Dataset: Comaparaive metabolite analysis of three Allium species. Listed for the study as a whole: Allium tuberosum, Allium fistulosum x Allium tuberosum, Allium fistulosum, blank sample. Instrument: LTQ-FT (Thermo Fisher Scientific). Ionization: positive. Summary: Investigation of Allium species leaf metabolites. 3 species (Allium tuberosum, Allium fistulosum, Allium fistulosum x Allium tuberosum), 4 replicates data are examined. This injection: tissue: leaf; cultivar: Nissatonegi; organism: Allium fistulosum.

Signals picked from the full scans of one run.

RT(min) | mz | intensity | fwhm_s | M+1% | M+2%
35.51 | 429.017 | 1.7e4 | 21 | - | -
35.51 | 391.284 | 1.5e4 | 25 | - | -
35.54 | 223.064 | 7.7e4 | 29 | - | -
35.54 | 315.096 | 5.2e4 | 13 | - | -
35.54 | 972.705 | 4.9e4 | 15 | - | -
35.54 | 972.505 | 3.9e4 | 40 | - | -
35.54 | 415.018 | 3.0e4 | 75 | - | -
35.54 | 1202.652 | 2.5e4 | 22 | - | -
35.54 | 282.103 | 2.3e4 | 47 | - | -
35.54 | 317.095 | 1.3e4 | 60 | - | -
35.58 | 1350.031 | 1.1e4 | 12 | - | -
35.61 | 1215.128 | 5.7e4 | 24 | - | -
35.61 | 243.071 | 5.5e4 | 22 | - | -
35.61 | 1201.648 | 4.1e4 | 24 | 140 | -
35.61 | 972.303 | 3.8e4 | 26 | - | -
35.61 | 972.905 | 3.3e4 | 35 | - | -
35.61 | 579.118 | 2.2e4 | 34 | - | -
35.61 | 973.106 | 2.2e4 | 12 | - | -
35.61 | 481.141 | 1.7e4 | 57 | - | -
35.61 | 243.078 | 1.5e4 | 29 | - | -
35.61 | 1102.666 | 1.2e4 | 29 | - | -
35.64 | 1201.900 | 5.2e4 | 24 | - | -
35.64 | 972.103 | 2.0e4 | 15 | - | -
35.64 | 325.042 | 1.8e4 | 9 | - | -
35.64 | 282.097 | 1.0e4 | 31 | - | -
35.67 | 608.071 | 7.0e4 | 157 | - | -
35.67 | 309.047 | 5.9e4 | 13 | - | -
35.67 | 1215.630 | 3.8e4 | 26 | - | -
35.67 | 1202.401 | 3.4e4 | 26 | - | -
35.67 | 327.057 | 3.3e4 | 14 | - | -
35.67 | 241.072 | 2.2e4 | 20 | - | -
35.73 | 241.076 | 4.7e4 | 14 | - | -
35.73 | 1214.877 | 3.7e4 | 9 | 144 | -
35.73 | 378.043 | 1.6e4 | 56 | - | -
35.76 | 537.149 | 4.9e4 | 111 | - | -
35.79 | 810.343 | 2.0e4 | 31 | - | -
35.79 | 380.036 | 1.7e4 | 23 | - | -
35.81 | 316.088 | 1.1e4 | 16 | - | -
35.87 | 489.036 | 3.4e4 | 104 | - | -
35.87 | 558.920 | 3.3e4 | 83 | - | -
